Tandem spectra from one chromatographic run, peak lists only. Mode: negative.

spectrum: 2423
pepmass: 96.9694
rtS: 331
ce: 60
productMz: [78.959,96.970]
RelativeIntensity: [100,10]

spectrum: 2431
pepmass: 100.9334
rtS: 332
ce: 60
productMz: [100.934,83.931,73.029,59.014]
RelativeIntensity: [100,14,3,1]

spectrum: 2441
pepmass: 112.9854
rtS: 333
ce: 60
productMz: [68.996]
RelativeIntensity: [100]

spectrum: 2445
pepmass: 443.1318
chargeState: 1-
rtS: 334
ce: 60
productMz: [78.959,96.970]
RelativeIntensity: [100,59]

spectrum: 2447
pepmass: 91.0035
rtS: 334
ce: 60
productMz: [55.872,89.290,51.829]
RelativeIntensity: [100,86,76]

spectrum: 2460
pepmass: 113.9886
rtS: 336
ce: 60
productMz: [68.996,69.999,113.989]
RelativeIntensity: [100,96,5]

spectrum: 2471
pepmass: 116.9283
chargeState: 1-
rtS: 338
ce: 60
productMz: [116.929,99.926]
RelativeIntensity: [100,96]

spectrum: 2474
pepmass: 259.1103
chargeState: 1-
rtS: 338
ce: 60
productMz: [102.949,58.959,191.056,78.959,146.939,68.996,245.762,143.903,141.121,125.946,84.019,110.024,72.079,83.107]
RelativeIntensity: [100,39,29,29,28,20,20,17,17,15,14,14,13,13]

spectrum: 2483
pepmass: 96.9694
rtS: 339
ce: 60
productMz: [78.959,96.970]
RelativeIntensity: [100,9]

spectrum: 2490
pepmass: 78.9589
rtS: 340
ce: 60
productMz: [78.959,62.964]
RelativeIntensity: [100,1]

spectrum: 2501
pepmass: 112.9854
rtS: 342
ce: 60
productMz: [68.996]
RelativeIntensity: [100]

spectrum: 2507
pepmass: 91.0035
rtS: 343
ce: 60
productMz: [53.889,83.743,53.198,53.726]
RelativeIntensity: [100,99,91,88]

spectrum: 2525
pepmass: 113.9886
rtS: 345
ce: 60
productMz: [68.996,69.999,113.989]
RelativeIntensity: [100,96,5]

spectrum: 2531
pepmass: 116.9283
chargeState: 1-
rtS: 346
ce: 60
productMz: [116.929,99.926]
RelativeIntensity: [100,89]

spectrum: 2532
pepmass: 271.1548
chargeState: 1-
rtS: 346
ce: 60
productMz: [78.959,146.899,64.093]
RelativeIntensity: [100,79,67]

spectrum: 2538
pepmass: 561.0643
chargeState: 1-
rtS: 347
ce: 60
productMz: [300.028,271.025,301.035,463.088,255.030,243.030,78.959,96.970,96.960,151.004,199.040,227.035,215.036,187.040]
RelativeIntensity: [100,97,67,60,43,34,29,19,13,12,11,9,8,8]

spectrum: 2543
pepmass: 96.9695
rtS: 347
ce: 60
productMz: [78.959,96.970]
RelativeIntensity: [100,9]

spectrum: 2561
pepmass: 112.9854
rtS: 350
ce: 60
productMz: [68.996]
RelativeIntensity: [100]

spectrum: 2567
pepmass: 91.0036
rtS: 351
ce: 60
productMz: [76.351,64.348,63.109,59.162,52.404,74.394]
RelativeIntensity: [100,92,90,83,80,78]

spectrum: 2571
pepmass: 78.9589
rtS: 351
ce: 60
productMz: [78.959,62.964]
RelativeIntensity: [100,1]

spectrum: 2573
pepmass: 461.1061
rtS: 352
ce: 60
productMz: [68.996,112.986]
RelativeIntensity: [100,37]

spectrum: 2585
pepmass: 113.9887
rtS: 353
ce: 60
productMz: [68.996,69.999,113.989]
RelativeIntensity: [100,96,5]

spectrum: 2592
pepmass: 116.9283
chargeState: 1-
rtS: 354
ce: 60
productMz: [116.929,99.926,73.030]
RelativeIntensity: [100,86,4]

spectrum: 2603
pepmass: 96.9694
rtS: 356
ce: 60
productMz: [78.959,96.970]
RelativeIntensity: [100,9]

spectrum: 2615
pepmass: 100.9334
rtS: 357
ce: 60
productMz: [100.934,83.931,73.029,59.014,72.943]
RelativeIntensity: [100,14,4,3,1]

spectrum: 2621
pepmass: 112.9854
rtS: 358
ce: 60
productMz: [68.996]
RelativeIntensity: [100]

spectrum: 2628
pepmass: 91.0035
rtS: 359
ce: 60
productMz: [75.012,75.060,50.748,75.849,59.167,55.779]
RelativeIntensity: [100,95,81,80,79,75]

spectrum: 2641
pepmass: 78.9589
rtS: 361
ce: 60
productMz: [78.959,62.964]
RelativeIntensity: [100,1]

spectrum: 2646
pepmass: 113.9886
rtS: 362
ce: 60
productMz: [68.996,69.999,113.989]
RelativeIntensity: [100,95,5]

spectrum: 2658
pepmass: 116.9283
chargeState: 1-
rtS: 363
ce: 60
productMz: [116.929,99.926]
RelativeIntensity: [100,86]

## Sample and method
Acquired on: Thermo Q Exactive Orbitrap
Run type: pooled QC
Method: negative mode
Sample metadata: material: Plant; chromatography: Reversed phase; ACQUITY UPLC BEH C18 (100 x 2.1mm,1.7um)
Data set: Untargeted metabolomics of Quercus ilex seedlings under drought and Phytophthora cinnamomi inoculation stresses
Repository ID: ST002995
